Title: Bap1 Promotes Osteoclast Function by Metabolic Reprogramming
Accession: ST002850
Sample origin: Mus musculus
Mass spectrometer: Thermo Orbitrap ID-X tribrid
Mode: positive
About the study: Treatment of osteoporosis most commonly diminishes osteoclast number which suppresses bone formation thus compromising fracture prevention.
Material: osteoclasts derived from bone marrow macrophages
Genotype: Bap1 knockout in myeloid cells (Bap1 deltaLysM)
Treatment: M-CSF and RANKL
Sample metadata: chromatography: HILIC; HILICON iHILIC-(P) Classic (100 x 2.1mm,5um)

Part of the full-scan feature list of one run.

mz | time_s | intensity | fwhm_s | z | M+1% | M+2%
404.778 | 722 | 8.0e4 | 11 | - | - | -
382.796 | 722 | 5.6e4 | 12 | - | - | -
466.778 | 722 | 4.6e4 | 11 | - | - | -
444.770 | 722 | 3.8e4 | 11 | - | - | -
160.905 | 722 | 3.5e4 | 11 | - | - | -
488.760 | 722 | 3.5e4 | 11 | - | - | -
612.761 | 722 | 3.1e4 | 11 | - | - | -
590.779 | 722 | 2.6e4 | 11 | - | - | -
78.955 | 722 | 2.5e4 | 10 | - | - | -
628.735 | 722 | 2.4e4 | 11 | - | - | -
160.906 | 722 | 2.1e4 | 16 | - | - | -
368.820 | 722 | 2.0e4 | 12 | - | - | -
428.822 | 722 | 1.8e4 | 12 | - | - | -
164.898 | 722 | 1.7e4 | 12 | - | - | -
384.794 | 722 | 1.7e4 | 11 | - | - | -
712.717 | 722 | 1.6e4 | 9 | - | - | -
650.717 | 722 | 1.5e4 | 9 | - | - | -
444.797 | 722 | 1.3e4 | 14 | - | - | -
460.744 | 722 | 1.3e4 | 11 | - | - | -
544.752 | 722 | 1.2e4 | 9 | - | - | -
482.752 | 722 | 1.2e4 | 13 | - | - | -
452.802 | 722 | 1.2e4 | 12 | - | - | -
356.778 | 722 | 1.2e4 | 9 | - | - | -
614.759 | 722 | 9.9e3 | 9 | - | - | -
446.768 | 722 | 9.3e3 | 11 | - | - | -
672.699 | 722 | 8.7e3 | 11 | - | - | -
490.759 | 722 | 8.5e3 | 9 | - | - | -
610.698 | 722 | 8.2e3 | 7 | - | - | -
666.691 | 722 | 8.1e3 | 9 | - | - | -
750.673 | 722 | 8.0e3 | 11 | - | - | -
298.845 | 722 | 6.9e3 | 7 | - | - | -
320.827 | 722 | 6.3e3 | 9 | - | - | -
592.777 | 722 | 5.6e3 | 11 | - | - | -
96.928 | 723 | 6.7e4 | 16 | - | - | -
218.866 | 723 | 4.4e4 | 12 | - | - | -
340.804 | 723 | 3.9e4 | 12 | - | - | -
354.780 | 723 | 3.8e4 | 11 | - | - | -
420.752 | 723 | 2.4e4 | 12 | - | - | -
232.842 | 723 | 2.0e4 | 11 | - | - | -
180.872 | 723 | 1.7e4 | 12 | - | - | -
398.770 | 723 | 1.4e4 | 11 | - | - | -
334.803 | 723 | 1.4e4 | 28 | - | - | -
468.776 | 723 | 1.2e4 | 11 | - | - | -
606.753 | 723 | 1.1e4 | 12 | - | - | -
364.843 | 723 | 1.0e4 | 11 | - | - | -
160.909 | 723 | 9.7e3 | 12 | - | - | -
422.750 | 723 | 9.4e3 | 13 | - | - | -
344.840 | 723 | 8.5e3 | 11 | - | - | -
276.863 | 723 | 8.3e3 | 13 | - | - | -
316.786 | 723 | 8.2e3 | 9 | - | - | -
460.770 | 723 | 6.8e3 | 11 | - | - | -
588.716 | 723 | 6.8e3 | 16 | - | - | -
796.698 | 723 | 6.7e3 | 11 | - | - | -
506.732 | 723 | 6.0e3 | 9 | - | - | -
484.750 | 723 | 5.5e3 | 9 | - | - | -
714.715 | 723 | 4.9e3 | 13 | - | - | -
163.903 | 723 | 4.3e3 | 14 | - | - | -
314.819 | 723 | 3.6e3 | 21 | - | - | -
236.909 | 725 | 4.8e4 | 32 | - | - | -
274.865 | 725 | 4.1e4 | 28 | - | - | -
296.847 | 725 | 2.9e4 | 33 | - | - | -
160.898 | 725 | 2.1e4 | 14 | - | - | -
314.788 | 725 | 2.1e4 | 13 | - | - | -
132.077 | 725 | 1.8e4 | 11 | - | - | -
312.821 | 725 | 1.3e4 | 28 | - | - | -
247.167 | 725 | 6.8e3 | 121 | - | - | -
644.709 | 725 | 6.7e3 | 11 | - | - | -
147.169 | 725 | 4.7e3 | 29 | - | - | -
260.889 | 725 | 3.7e3 | 18 | - | - | -
250.051 | 727 | 6.2e3 | 30 | - | - | -
290.839 | 729 | 1.2e4 | 19 | - | - | -
146.980 | 731 | 1.4e5 | 11 | - | - | -
254.881 | 731 | 5.4e3 | 19 | - | - | -
238.907 | 731 | 4.2e3 | 23 | - | - | -
160.181 | 731 | 3.8e3 | 27 | - | - | -
440.767 | 731 | 3.0e3 | 17 | - | - | -
252.883 | 733 | 2.5e4 | 26 | - | - | -
318.300 | 733 | 5.7e3 | 25 | - | - | -
146.165 | 735 | 5.9e4 | 25 | - | - | -
350.777 | 735 | 5.4e3 | 19 | - | - | -
421.174 | 735 | 4.2e3 | 21 | - | - | -
161.082 | 735 | 3.7e3 | 21 | - | - | -
158.081 | 735 | 3.5e3 | 23 | - | - | -
686.706 | 735 | 2.1e3 | 13 | - | - | -
112.112 | 737 | 1.0e4 | 44 | - | - | -
390.769 | 737 | 3.7e3 | 17 | - | - | -
266.151 | 737 | 2.2e3 | 14 | - | - | -
169.134 | 738 | 3.3e3 | 13 | - | - | -
338.342 | 738 | 3.0e3 | 12 | - | - | -
186.124 | 738 | 3.0e3 | 52 | - | - | -
184.133 | 738 | 2.8e3 | 15 | - | - | -
129.139 | 740 | 9.6e3 | 39 | - | - | -
374.795 | 740 | 9.1e3 | 10 | - | - | -
214.927 | 740 | 6.0e3 | 31 | - | - | -
108.068 | 740 | 3.7e3 | 29 | - | - | -
163.087 | 740 | 3.5e3 | 17 | - | - | -
418.785 | 740 | 3.3e3 | 15 | - | - | -
162.076 | 740 | 3.0e3 | 10 | - | - | -
182.092 | 740 | 2.9e3 | 33 | - | - | -
164.007 | 740 | 2.9e3 | 15 | - | - | -
171.102 | 740 | 2.9e3 | 35 | - | - | -
199.152 | 740 | 2.7e3 | 29 | - | - | -
237.911 | 742 | 5.8e3 | 19 | - | - | -
230.140 | 742 | 4.7e3 | 121 | - | - | -
100.024 | 742 | 4.5e3 | 50 | - | - | -
139.123 | 742 | 3.1e3 | 10 | - | - | -
119.086 | 742 | 2.7e3 | 19 | - | - | -
102.066 | 742 | 2.3e3 | 25 | - | - | -
494.793 | 744 | 7.4e3 | 14 | - | - | -
450.829 | 744 | 4.9e3 | 17 | - | - | -
402.811 | 744 | 4.2e3 | 12 | - | - | -
229.199 | 744 | 2.8e3 | 23 | - | - | -
110.096 | 744 | 2.4e3 | 41 | - | - | -
167.118 | 744 | 2.3e3 | 27 | - | - | -
124.087 | 746 | 4.1e4 | 62 | - | - | -
472.811 | 746 | 6.9e3 | 15 | - | - | -
473.265 | 746 | 5.3e3 | 101 | - | - | -
135.092 | 746 | 3.3e3 | 103 | - | - | -
516.774 | 746 | 3.3e3 | 8 | - | - | -
85.040 | 746 | 3.0e3 | 42 | - | - | -
139.098 | 746 | 2.4e3 | 23 | - | - | -
72.081 | 748 | 2.9e4 | 52 | - | - | -
412.873 | 748 | 8.9e3 | 43 | - | - | -
500.801 | 748 | 4.6e3 | 31 | - | - | -
155.118 | 748 | 3.5e3 | 29 | - | - | -
386.837 | 748 | 3.3e3 | 10 | - | - | -
89.107 | 748 | 2.9e3 | 23 | - | - | -
210.113 | 748 | 2.6e3 | 37 | - | - | -
588.836 | 748 | 2.4e3 | 10 | - | - | -
116.002 | 748 | 2.4e3 | 12 | - | - | -
250.941 | 748 | 2.2e3 | 12 | - | - | -
478.819 | 750 | 1.2e4 | 19 | - | - | -
456.837 | 750 | 1.2e4 | 29 | - | - | -
274.910 | 750 | 8.8e3 | 29 | - | - | -
632.801 | 750 | 4.4e3 | 12 | - | - | -
296.876 | 750 | 3.2e3 | 14 | - | - | -
282.871 | 750 | 3.1e3 | 21 | - | - | -
610.819 | 750 | 3.0e3 | 31 | - | - | -
113.035 | 750 | 3.0e3 | 35 | - | - | -
182.117 | 750 | 2.9e3 | 12 | - | - | -
170.092 | 750 | 2.9e3 | 56 | - | - | -
444.380 | 750 | 2.4e3 | 21 | - | - | -
255.159 | 750 | 2.4e3 | 19 | - | - | -
454.829 | 750 | 2.1e3 | 12 | - | - | -
114.066 | 752 | 7.6e4 | 33 | - | - | -
434.855 | 752 | 1.3e4 | 33 | - | - | -
326.873 | 752 | 5.6e3 | 44 | - | - | -
179.093 | 752 | 4.1e3 | 46 | - | - | -
106.053 | 752 | 3.9e3 | 46 | - | - | -
370.863 | 752 | 3.4e3 | 37 | - | - | -
336.868 | 752 | 3.2e3 | 42 | - | - | -
654.783 | 752 | 3.2e3 | 33 | - | - | -
137.046 | 752 | 2.8e3 | 39 | - | - | -
99.067 | 752 | 2.4e3 | 14 | - | - | -
314.886 | 752 | 2.2e3 | 17 | - | - | -
126.103 | 752 | 2.2e3 | 12 | - | - | -
132.077 | 754 | 6.5e4 | 8 | - | - | -
136.062 | 754 | 5.5e4 | 96 | - | - | -
234.918 | 754 | 1.3e4 | 48 | - | - | -
104.107 | 754 | 1.3e4 | 17 | - | - | -
168.946 | 754 | 9.4e3 | 42 | - | - | -
342.847 | 754 | 6.2e3 | 21 | - | - | -
234.206 | 754 | 5.4e3 | 89 | - | - | -
262.238 | 754 | 4.6e3 | 123 | - | - | -
168.102 | 754 | 3.2e3 | 42 | - | - | -
165.091 | 754 | 3.1e3 | 10 | - | - | -
562.802 | 754 | 3.1e3 | 14 | - | - | -
143.118 | 754 | 3.1e3 | 41 | - | - | -
134.097 | 754 | 3.0e3 | 12 | - | - | -
116.082 | 754 | 2.7e3 | 8 | - | - | -
215.147 | 754 | 2.6e3 | 12 | - | - | -
209.154 | 754 | 2.3e3 | 23 | - | - | -
516.804 | 754 | 2.2e3 | 14 | - | - | -
92.037 | 756 | 1.2e5 | 62 | - | - | -
128.954 | 756 | 8.0e4 | 14 | - | - | -
264.899 | 756 | 4.0e4 | 83 | - | - | -
540.822 | 756 | 4.2e3 | 50 | - | - | -
162.113 | 756 | 4.1e3 | 27 | - | - | -
344.228 | 756 | 3.9e3 | 31 | - | - | -
169.134 | 756 | 3.2e3 | 35 | - | - | -
172.133 | 756 | 2.6e3 | 31 | - | - | -
238.144 | 756 | 2.4e3 | 44 | - | - | -
198.953 | 758 | 7.1e4 | 29 | - | - | -
286.881 | 758 | 1.7e4 | 62 | - | - | -
462.845 | 758 | 1.4e4 | 58 | - | - | -
194.085 | 758 | 1.1e4 | 31 | - | - | -
638.809 | 758 | 5.8e3 | 50 | - | - | -
340.882 | 758 | 3.7e3 | 42 | - | - | -
99.044 | 758 | 3.0e3 | 15 | - | - | -
190.097 | 758 | 2.8e3 | 15 | - | - | -
155.093 | 758 | 2.7e3 | 15 | - | - | -
74.096 | 760 | 2.9e4 | 53 | - | - | -
440.863 | 760 | 2.6e4 | 103 | - | - | -
202.924 | 760 | 8.8e3 | 15 | - | - | -
111.080 | 760 | 7.3e3 | 15 | - | - | -
115.050 | 760 | 4.0e3 | 15 | - | - | -
660.791 | 760 | 3.9e3 | 39 | - | - | -
260.915 | 760 | 3.4e3 | 17 | - | - | -
296.926 | 760 | 3.2e3 | 21 | - | - | -
546.827 | 760 | 3.0e3 | 17 | - | - | -
